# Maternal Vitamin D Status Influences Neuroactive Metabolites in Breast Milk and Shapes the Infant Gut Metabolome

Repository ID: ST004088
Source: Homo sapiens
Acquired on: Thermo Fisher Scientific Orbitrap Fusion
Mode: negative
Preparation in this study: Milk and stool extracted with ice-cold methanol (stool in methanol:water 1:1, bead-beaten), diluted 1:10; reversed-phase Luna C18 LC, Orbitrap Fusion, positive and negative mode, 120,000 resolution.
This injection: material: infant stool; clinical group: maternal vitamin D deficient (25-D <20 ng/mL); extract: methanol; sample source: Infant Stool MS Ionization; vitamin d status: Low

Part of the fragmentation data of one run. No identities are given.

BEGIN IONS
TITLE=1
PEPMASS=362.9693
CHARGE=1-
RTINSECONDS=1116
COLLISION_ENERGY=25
118.9923 16
168.9893 51
202.0788 100
202.1007 10
202.1076 4
202.1136 5
318.9798 52
319.9828 4
END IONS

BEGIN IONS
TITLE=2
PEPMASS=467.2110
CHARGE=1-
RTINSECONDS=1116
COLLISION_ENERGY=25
96.9598 37
202.0505 6
202.0788 100
202.1011 11
202.1075 5
202.8883 3
467.2122 10
END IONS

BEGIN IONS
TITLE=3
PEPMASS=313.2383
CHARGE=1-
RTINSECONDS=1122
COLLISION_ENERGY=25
202.0383 4
202.0788 100
202.1010 9
202.1137 3
313.2386 29
END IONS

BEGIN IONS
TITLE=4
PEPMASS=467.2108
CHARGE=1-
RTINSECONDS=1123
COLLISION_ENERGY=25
96.9598 31
202.0788 100
202.1010 9
202.1079 5
467.2122 9
END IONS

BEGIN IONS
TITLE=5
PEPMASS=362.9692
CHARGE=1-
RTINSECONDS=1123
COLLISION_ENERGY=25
118.9923 20
168.9893 65
202.0387 4
202.0788 100
202.1010 10
202.1075 6
202.1135 4
318.9797 71
319.9828 3
END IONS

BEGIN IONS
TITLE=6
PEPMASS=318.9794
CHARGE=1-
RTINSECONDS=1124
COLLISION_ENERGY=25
118.9923 38
168.9893 100
169.9927 6
202.0788 89
202.0959 12
202.1007 9
202.1075 4
202.1137 4
318.9797 73
END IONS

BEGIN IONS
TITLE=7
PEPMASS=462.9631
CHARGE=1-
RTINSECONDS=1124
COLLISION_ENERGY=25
202.0387 4
202.0505 6
202.0788 100
202.1009 9
202.1075 4
202.1135 3
202.8885 4
END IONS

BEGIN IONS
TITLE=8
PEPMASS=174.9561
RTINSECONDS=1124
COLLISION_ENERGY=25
89.9478 12
89.9519 14
118.9661 41
145.0602 13
146.9610 100
150.9323 18
150.9421 25
END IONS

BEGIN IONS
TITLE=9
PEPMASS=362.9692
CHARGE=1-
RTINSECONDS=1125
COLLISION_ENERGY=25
118.9923 18
168.9893 63
202.0788 100
202.1011 11
202.1075 6
202.8885 4
318.9798 43
END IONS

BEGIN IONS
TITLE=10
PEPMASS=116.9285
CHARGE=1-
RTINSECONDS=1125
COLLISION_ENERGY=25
73.0290 15
99.9255 50
116.9282 100
END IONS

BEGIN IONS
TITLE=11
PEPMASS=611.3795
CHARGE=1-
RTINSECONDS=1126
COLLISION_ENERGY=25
202.0431 3
202.0788 100
202.1013 9
202.1074 5
END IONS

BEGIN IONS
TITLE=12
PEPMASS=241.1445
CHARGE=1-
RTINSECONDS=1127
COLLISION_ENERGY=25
197.1548 23
202.0504 7
202.0788 100
202.1011 11
202.1075 5
241.1449 7
END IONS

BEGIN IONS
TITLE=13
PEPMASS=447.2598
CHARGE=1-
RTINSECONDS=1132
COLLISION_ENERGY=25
202.0788 100
202.1012 11
202.1074 4
447.2609 13
END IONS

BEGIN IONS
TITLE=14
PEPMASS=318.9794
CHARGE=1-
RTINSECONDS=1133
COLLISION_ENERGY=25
118.9923 42
168.9893 100
202.0788 49
202.1011 5
318.9797 68
END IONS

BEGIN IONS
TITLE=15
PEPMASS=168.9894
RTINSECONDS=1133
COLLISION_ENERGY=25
58.8441 2
74.1858 3
83.5830 3
88.6050 2
107.2411 3
110.2102 2
123.2585 2
126.9141 3
133.1901 2
161.2893 2
168.9894 100
END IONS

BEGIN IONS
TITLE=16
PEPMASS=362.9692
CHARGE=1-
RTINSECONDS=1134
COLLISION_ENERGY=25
118.9923 24
168.9893 70
202.0788 100
202.1012 13
202.1074 6
318.9798 63
319.9831 6
END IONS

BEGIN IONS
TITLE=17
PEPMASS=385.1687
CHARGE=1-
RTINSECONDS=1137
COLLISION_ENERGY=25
96.9598 10
202.0788 100
202.1011 11
202.1074 5
385.1692 39
END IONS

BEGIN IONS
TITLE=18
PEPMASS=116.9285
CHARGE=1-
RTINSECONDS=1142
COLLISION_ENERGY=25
73.0291 16
99.0085 2
99.9255 49
116.9282 100
END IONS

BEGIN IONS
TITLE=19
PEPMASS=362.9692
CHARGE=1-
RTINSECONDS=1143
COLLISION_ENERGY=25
118.9923 26
168.9893 79
202.0388 3
202.0426 3
202.0788 100
202.0960 13
202.1008 9
202.1076 5
202.1135 4
202.8865 4
318.9798 67
319.9829 3
END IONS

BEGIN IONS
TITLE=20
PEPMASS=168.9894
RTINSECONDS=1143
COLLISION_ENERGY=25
58.0145 3
63.6817 3
97.5355 2
98.0150 2
114.6732 2
137.5451 3
142.3013 2
146.6103 3
168.9893 100
END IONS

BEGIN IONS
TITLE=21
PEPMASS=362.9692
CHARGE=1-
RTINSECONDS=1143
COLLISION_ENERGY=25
118.9923 21
168.9893 56
202.0788 100
202.1010 12
202.1079 5
318.9798 48
319.9830 5
END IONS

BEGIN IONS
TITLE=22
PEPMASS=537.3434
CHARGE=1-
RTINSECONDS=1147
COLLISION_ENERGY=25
202.0427 1
202.0788 30
202.1010 3
202.1079 1
537.3433 100
END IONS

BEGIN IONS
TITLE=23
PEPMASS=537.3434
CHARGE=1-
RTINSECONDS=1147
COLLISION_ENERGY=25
202.0504 5
202.0788 73
202.1011 7
202.1074 2
373.2742 3
537.3433 100
END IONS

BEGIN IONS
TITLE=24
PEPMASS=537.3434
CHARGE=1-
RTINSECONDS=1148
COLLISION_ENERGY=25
202.0505 7
202.0788 100
202.1009 10
202.1079 4
END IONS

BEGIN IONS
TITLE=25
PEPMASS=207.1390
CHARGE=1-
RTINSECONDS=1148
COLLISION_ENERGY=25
202.0432 5
202.0788 100
202.1011 10
202.1076 4
207.1390 41
END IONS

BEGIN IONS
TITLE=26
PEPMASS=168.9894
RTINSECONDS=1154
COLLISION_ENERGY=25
88.9103 2
96.8541 2
109.0201 3
109.8816 3
118.9990 2
168.9894 100
END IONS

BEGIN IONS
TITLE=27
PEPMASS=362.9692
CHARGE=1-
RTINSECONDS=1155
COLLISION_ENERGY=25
118.9924 18
168.9893 55
202.0442 6
202.0504 7
202.0788 100
202.1011 10
202.1075 3
318.9796 44
319.9836 4
END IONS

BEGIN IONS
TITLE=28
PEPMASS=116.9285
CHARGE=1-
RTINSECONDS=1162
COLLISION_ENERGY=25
73.0291 12
99.9255 52
116.9282 100
END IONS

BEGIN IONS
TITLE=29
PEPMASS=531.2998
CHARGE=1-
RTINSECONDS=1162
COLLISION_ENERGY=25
202.0504 6
202.0788 100
202.1010 9
202.1075 4
202.1134 3
END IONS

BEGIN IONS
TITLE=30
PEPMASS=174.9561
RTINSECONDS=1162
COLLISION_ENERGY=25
66.9836 13
118.9659 42
146.9610 100
150.9319 12
150.9394 22
174.9564 16
END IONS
